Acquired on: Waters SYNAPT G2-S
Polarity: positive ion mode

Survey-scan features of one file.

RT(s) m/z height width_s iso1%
751 729.282 2.4e2 20 -
752 346.305 3.8e2 6 -
752 415.148 2.8e2 7 -
753 114.181 5.1e2 9 -
753 305.041 4.1e2 20 -
753 423.192 3.4e2 20 -
753 317.080 3.3e2 14 -
754 473.125 4.3e2 10 -
754 376.351 2.1e2 13 -
756 182.326 4.7e2 7 -
757 114.244 5.4e2 7 -
757 114.976 3.9e2 8 -
758 149.024 5.3e2 32 -
758 115.130 4.9e2 9 -
758 115.944 4.7e2 9 -
758 115.079 4.5e2 8 -
760 115.496 5.3e2 9 -
760 115.213 4.1e2 7 -
761 115.339 5.1e2 9 -
761 182.810 4.8e2 7 -
761 115.604 4.8e2 8 -
761 182.446 4.0e2 8 -
762 182.620 5.5e2 5 -
762 182.909 5.4e2 6 -
762 114.276 4.4e2 16 -
763 115.052 4.9e2 13 -
764 114.257 3.5e2 8 -
765 116.737 5.1e2 9 -
766 180.373 4.6e2 8 -
769 348.322 3.5e2 35 -
770 334.132 5.2e2 19 -
770 471.177 5.1e2 15 -
770 114.217 4.7e2 8 -
770 765.633 4.2e2 16 -
771 127.073 4.3e2 8 -
771 281.047 3.3e2 16 -
772 115.866 3.2e2 10 -
773 182.189 3.0e2 5 -
776 113.989 4.4e2 9 -
776 155.068 4.1e2 16 -
